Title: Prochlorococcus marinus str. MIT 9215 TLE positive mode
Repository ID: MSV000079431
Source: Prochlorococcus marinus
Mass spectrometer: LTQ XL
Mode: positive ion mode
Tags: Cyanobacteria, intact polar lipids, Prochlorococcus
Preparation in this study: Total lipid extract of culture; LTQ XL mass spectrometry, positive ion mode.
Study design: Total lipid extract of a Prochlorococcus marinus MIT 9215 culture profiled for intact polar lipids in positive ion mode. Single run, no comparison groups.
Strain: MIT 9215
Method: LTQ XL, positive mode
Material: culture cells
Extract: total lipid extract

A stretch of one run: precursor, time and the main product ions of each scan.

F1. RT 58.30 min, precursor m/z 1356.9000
    1253.175/20
    1259.274/51
    1297.510/30
    1307.570/31
    1315.989/21
    1323.653/23
    1326.003/100
    1327.621/30
    1335.626/26
    1339.358/31

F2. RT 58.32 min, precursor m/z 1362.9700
    1182.139/35
    1182.922/46
    1238.734/52
    1292.386/43
    1294.867/53
    1326.986/69
    1331.447/78
    1340.809/100
    1344.038/30
    1344.759/79

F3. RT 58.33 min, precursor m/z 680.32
    542.766/18
    544.834/19
    610.740/27
    611.958/10
    612.729/23
    620.754/15
    622.677/10
    632.818/7
    661.424/9
    663.318/100

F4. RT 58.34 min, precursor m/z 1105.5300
    685.588/100
    686.615/80
    968.595/63
    1036.588/42
    1048.316/39
    1058.793/43
    1070.331/52
    1086.569/41
    1087.720/42
    1090.304/56

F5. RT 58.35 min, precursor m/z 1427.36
    1332.905/27
    1348.649/29
    1356.652/27
    1389.829/79
    1390.749/45
    1392.768/100
    1394.519/56
    1395.267/29
    1399.861/38
    1409.516/34

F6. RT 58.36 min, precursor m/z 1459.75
    1326.109/45
    1383.455/63
    1387.120/63
    1401.659/54
    1405.267/95
    1416.503/50
    1421.013/100
    1435.199/98
    1442.635/93
    1446.714/50

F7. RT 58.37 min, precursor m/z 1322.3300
    978.000/29
    990.072/24
    991.150/16
    1077.968/16
    1090.035/36
    1189.997/100
    1191.083/23
    1290.156/17
    1295.091/15
    1302.631/20

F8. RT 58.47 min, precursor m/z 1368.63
    1211.497/40
    1216.805/24
    1301.034/19
    1322.221/18
    1327.065/25
    1332.536/29
    1340.163/30
    1345.034/100
    1347.003/28
    1348.792/27

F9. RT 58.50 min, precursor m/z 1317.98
    1214.244/73
    1232.315/79
    1246.436/69
    1270.366/62
    1282.479/56
    1283.272/66
    1286.118/100
    1293.926/62
    1299.450/66
    1304.338/82

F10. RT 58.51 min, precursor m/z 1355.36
    1135.410/51
    1167.405/62
    1228.782/59
    1282.676/60
    1302.670/81
    1313.620/69
    1315.856/59
    1325.798/100
    1333.978/55
    1338.852/52

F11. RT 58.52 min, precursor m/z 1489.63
    1278.310/13
    1406.747/12
    1417.879/17
    1419.304/77
    1435.375/63
    1445.628/26
    1451.393/100
    1453.732/21
    1454.510/38
    1461.414/41

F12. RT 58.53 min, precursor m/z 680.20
    542.746/32
    544.817/25
    610.773/49
    611.966/19
    612.837/38
    620.655/24
    622.775/23
    661.202/23
    662.379/20
    663.447/100

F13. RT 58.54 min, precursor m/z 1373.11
    936.786/36
    1150.598/35
    1268.789/31
    1278.084/32
    1292.903/36
    1314.352/45
    1336.665/48
    1341.437/36
    1349.149/44
    1354.218/100

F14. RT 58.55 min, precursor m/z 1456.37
    1278.566/18
    1368.469/14
    1370.891/11
    1376.957/75
    1386.050/21
    1397.467/12
    1406.758/11
    1423.788/20
    1431.300/100
    1442.890/11

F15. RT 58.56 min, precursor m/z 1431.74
    1352.670/13
    1361.731/9
    1368.247/8
    1369.494/19
    1383.923/12
    1396.701/100
    1402.277/12
    1402.879/22
    1407.099/21
    1410.766/17

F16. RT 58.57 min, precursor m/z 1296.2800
    1192.385/33
    1239.997/49
    1249.079/35
    1252.102/76
    1258.758/100
    1273.528/33
    1276.161/32
    1279.359/34
    1280.512/33
    1283.988/32

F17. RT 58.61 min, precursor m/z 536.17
    281.062/74
    282.001/9
    298.872/8
    398.774/6
    466.839/11
    468.825/8
    503.008/48
    504.043/8
    518.933/100
    519.895/14

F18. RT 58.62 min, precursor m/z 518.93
    281.057/100
    298.862/12
    415.094/4
    503.002/50

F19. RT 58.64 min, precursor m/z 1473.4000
    885.229/42
    1359.543/63
    1368.174/50
    1409.952/39
    1415.965/100
    1432.737/46
    1437.034/62
    1439.768/47
    1441.336/82
    1453.770/44

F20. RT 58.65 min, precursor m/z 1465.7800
    559.166/35
    1281.629/38
    1403.527/54
    1409.371/39
    1419.497/82
    1427.342/79
    1432.374/83
    1433.177/100
    1441.595/51
    1445.485/57

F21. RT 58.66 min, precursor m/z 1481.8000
    1062.245/19
    1383.808/16
    1405.291/38
    1412.932/100
    1433.097/16
    1434.754/18
    1439.687/41
    1452.134/18
    1456.331/31
    1463.798/23

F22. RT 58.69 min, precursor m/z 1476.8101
    1100.048/100
    1155.219/38
    1240.324/35
    1246.790/57
    1341.235/46
    1407.177/81
    1423.092/61
    1432.474/62
    1439.969/30
    1458.556/60

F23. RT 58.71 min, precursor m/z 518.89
    281.015/100
    298.928/12
    415.109/4
    502.980/48

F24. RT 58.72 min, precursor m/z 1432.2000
    1011.931/17
    1163.401/19
    1307.432/21
    1339.218/32
    1367.190/44
    1384.253/20
    1400.231/71
    1407.170/100
    1413.444/25
    1414.756/17

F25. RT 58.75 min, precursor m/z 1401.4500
    1265.482/27
    1321.541/51
    1332.077/26
    1342.800/34
    1364.376/39
    1367.344/41
    1375.325/100
    1376.718/44
    1377.498/59
    1380.373/61

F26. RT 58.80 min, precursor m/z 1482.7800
    1418.982/100
    1422.915/26
    1427.047/27
    1433.862/28
    1449.216/34
    1451.041/23
    1452.495/40
    1462.202/24
    1463.242/39
    1465.068/34

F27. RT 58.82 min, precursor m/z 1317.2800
    641.180/40
    1208.529/41
    1248.266/50
    1251.229/48
    1257.348/66
    1269.336/64
    1280.835/100
    1281.618/37
    1286.423/49
    1297.279/42

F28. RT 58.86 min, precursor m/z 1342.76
    1079.157/91
    1233.246/74
    1274.640/100
    1279.426/83
    1286.138/93
    1296.496/98
    1307.908/82
    1310.241/99
    1317.248/90
    1327.039/67

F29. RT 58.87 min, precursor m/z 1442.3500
    1186.784/30
    1214.884/44
    1271.611/65
    1296.218/36
    1336.089/41
    1409.926/92
    1415.169/53
    1416.706/100
    1417.516/87
    1418.156/55

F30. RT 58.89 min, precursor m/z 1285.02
    1198.964/46
    1216.440/58
    1249.097/46
    1255.393/57
    1256.193/53
    1260.528/69
    1262.246/94
    1264.900/100
    1265.712/51
    1267.785/51
